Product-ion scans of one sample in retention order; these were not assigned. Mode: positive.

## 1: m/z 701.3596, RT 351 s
(184.0721,3645);
(185.0773,479);
(521.5189,1018);
(538.5197,408);
(539.5255,981);
(559.4866,666);
(560.4807,9999);
(575.5060,3828)

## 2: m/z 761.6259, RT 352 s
(184.0725,3203);
(576.5073,1740);
(577.5255,509);
(703.5776,9999)

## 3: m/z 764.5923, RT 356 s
(184.0735,1614);
(623.5034,2981);
(706.5396,9999)

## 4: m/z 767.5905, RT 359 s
(184.0725,442);
(577.5188,1052);
(578.5206,9999);
(626.5178,1726);
(708.4720,659);
(750.5392,794)

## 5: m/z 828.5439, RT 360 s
(184.0708,501);
(185.0758,95);
(603.5358,86);
(623.5021,191);
(627.5372,116);
(628.5409,356);
(645.4853,1412);
(769.4752,912);
(770.5714,1501);
(810.5951,60);
(810.6205,138);
(811.5779,216);
(828.5526,9999)

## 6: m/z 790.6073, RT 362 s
(184.0727,1310);
(732.5551,9999);
(790.6087,1935)

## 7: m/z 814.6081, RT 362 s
(184.0745,876);
(628.5367,815);
(629.5416,2971);
(673.5259,442);
(756.5525,9999);
(814.6032,1999)

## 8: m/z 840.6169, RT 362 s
(184.0748,1167);
(782.5700,9999);
(840.6260,2355)

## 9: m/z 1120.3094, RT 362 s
(695.4638,857);
(732.5469,424);
(733.5551,424);
(754.5358,9999);
(755.5531,989);
(1120.3016,8105)

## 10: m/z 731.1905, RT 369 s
(125.0017,492);
(184.0725,9999);
(185.0770,496);
(185.0922,513);
(496.3256,925);
(720.5373,506)

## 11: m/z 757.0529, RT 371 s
(184.0731,9999);
(573.4725,466);
(696.4762,462);
(721.4854,444);
(732.5548,2227);
(733.5348,549);
(733.5703,1532);
(754.5153,649);
(754.5421,1645);
(755.5410,1699);
(757.0540,1716)

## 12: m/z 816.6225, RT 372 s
(184.0731,1277);
(758.5706,9999);
(816.6205,2549)

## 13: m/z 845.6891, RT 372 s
(184.0732,1098);
(758.5728,9999)

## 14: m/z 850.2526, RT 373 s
(223.0699,266);
(266.9991,253);
(281.0514,710);
(297.0820,170);
(341.0158,690);
(355.0681,3964);
(371.1022,2981);
(415.0403,214);
(429.0906,1800);
(445.1184,1715);
(503.1221,423);
(519.1337,433);
(815.1940,258);
(815.2253,643);
(850.2551,9999)

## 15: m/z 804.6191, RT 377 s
(184.0729,1138);
(621.4817,553);
(649.5196,612);
(745.4818,621);
(746.5677,9999);
(804.6266,1937)

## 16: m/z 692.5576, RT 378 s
(184.0736,1966);
(549.4882,688);
(550.4958,760);
(551.4943,5053);
(577.5190,223);
(692.5541,9999)

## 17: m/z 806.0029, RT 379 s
(184.0732,2571);
(650.5304,425);
(746.5699,699);
(747.5258,433);
(747.5754,9999);
(784.6007,478);
(785.6040,933)

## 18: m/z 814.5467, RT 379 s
(629.5504,8617);
(673.5196,2342);
(814.5526,9999)

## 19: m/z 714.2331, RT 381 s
(266.2857,452);
(278.2866,4870);
(296.3054,1272);
(516.5073,504);
(534.5281,4292);
(552.5219,1086);
(573.4894,9999);
(696.5831,7704)

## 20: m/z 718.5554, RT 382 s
(184.0732,740);
(575.5035,1111);
(576.5065,1737);
(577.5112,9999)

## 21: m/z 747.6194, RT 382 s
(124.9999,503);
(184.0733,9999);
(185.0764,3330);
(745.1861,761)

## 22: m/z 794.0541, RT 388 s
(184.0739,3762);
(605.5344,1214);
(605.5561,1555);
(608.5435,785);
(611.5160,504);
(651.5177,854);
(651.5420,417);
(652.5363,8417);
(653.5449,1084);
(734.5462,553);
(734.5764,1316);
(735.5095,896);
(735.5761,9999);
(736.5676,631);
(736.6015,908);
(784.5890,4021);
(785.5946,2915);
(786.6027,1075);
(794.0511,437)

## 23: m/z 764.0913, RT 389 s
(164.0094,802);
(184.0675,1588);
(185.0755,1074);
(186.0750,817);
(478.3416,1428);
(578.5317,2782);
(579.5297,9399);
(579.5663,1245);
(601.4957,667);
(602.5317,802);
(623.4658,612);
(623.4896,2277);
(623.5093,7103);
(623.5306,1564);
(623.5582,816);
(625.5098,3098);
(706.5250,434);
(721.4662,1316);
(721.4975,439);
(721.5240,439);
(734.5688,9999)

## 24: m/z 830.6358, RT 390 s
(184.0733,1304);
(630.5545,1200);
(743.5452,409);
(772.5807,9999);
(813.5801,642)

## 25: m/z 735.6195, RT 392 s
(86.0974,437);
(124.9994,1012);
(184.0722,9999);
(184.9618,609);
(185.0748,4198);
(497.3439,546);
(733.2277,1639)

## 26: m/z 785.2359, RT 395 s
(124.9992,408);
(184.0728,9999);
(185.0756,1351)

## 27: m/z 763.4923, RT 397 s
(184.0731,9999);
(185.0761,4576);
(186.0774,3340);
(187.0804,413);
(761.1605,587)

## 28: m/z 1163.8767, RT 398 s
(184.0707,1112);
(599.5208,720);
(748.5884,345);
(758.1786,810);
(760.5220,348);
(760.5828,5390);
(760.6201,1304);
(761.5908,4580);
(772.5792,467);
(774.6187,936);
(782.5716,5878);
(783.5425,412);
(783.5722,2323);
(783.6035,1176);
(784.5731,1589);
(784.6000,2413);
(785.5650,236);
(785.5850,942);
(785.6063,236);
(806.5753,4267);
(807.5461,239);
(807.5715,866);
(807.6165,597);
(811.6004,239);
(1163.8652,9999)

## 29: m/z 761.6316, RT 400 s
(86.0972,433);
(124.9995,999);
(184.0721,9999);
(184.9616,626);
(185.0747,4083);
(497.3430,430);
(759.1610,2062)

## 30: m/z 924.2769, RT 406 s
(221.0886,103);
(223.0653,213);
(266.9964,241);
(281.0511,542);
(297.0832,185);
(341.0157,855);
(355.0683,2568);
(371.1021,2483);
(429.0884,1766);
(445.1196,1367);
(503.1089,341);
(519.1406,122);
(651.1440,229);
(667.1757,117);
(786.5922,125);
(889.2003,290);
(889.2299,917);
(924.2733,9999)

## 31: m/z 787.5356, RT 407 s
(86.0976,419);
(124.9997,953);
(184.0725,9999);
(184.8562,443);
(184.9611,607);
(185.0750,3731);
(522.3569,427);
(523.3605,608);
(785.0958,2268)

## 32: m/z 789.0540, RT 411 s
(124.9992,410);
(184.0733,9999);
(185.0763,2825);
(186.0777,1078)

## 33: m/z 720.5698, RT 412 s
(184.0726,1553);
(577.5215,743);
(578.5215,1182);
(579.5249,6899);
(720.5745,9999)

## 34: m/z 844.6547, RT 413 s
(184.0733,1070);
(703.5714,437);
(786.6019,9999);
(844.6543,2583)

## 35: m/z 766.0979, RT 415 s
(120.9637,535);
(339.3040,508);
(603.5402,9999);
(625.5203,6084);
(625.5661,460);
(627.5428,1690);
(744.5730,1507)

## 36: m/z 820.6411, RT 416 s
(184.0723,1581);
(603.5358,488);
(637.5263,949);
(677.5497,455);
(678.5526,1753);
(679.5576,9999);
(761.5049,460);
(762.5933,3747)

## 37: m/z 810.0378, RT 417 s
(184.0724,9999)

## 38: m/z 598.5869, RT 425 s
(59.0622,1236);
(264.2674,259);
(540.5025,93);
(540.5632,371);
(581.4688,384);
(598.5852,9999)

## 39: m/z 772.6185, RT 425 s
(184.0734,1749);
(629.5529,988);
(630.5535,1524);
(631.5587,9999)

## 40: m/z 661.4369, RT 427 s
(314.2737,170);
(437.1917,401);
(468.3672,311);
(468.3925,104);
(493.2457,106);
(549.3108,1324);
(549.3264,225);
(605.3452,236);
(605.3687,2065);
(605.3981,885);
(661.4415,9999)

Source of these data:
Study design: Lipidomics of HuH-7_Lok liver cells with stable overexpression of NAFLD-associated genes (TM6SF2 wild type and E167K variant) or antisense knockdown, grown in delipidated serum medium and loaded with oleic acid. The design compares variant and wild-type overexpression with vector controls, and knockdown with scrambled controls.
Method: positive mode QTOF
Run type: pooled QC
Study: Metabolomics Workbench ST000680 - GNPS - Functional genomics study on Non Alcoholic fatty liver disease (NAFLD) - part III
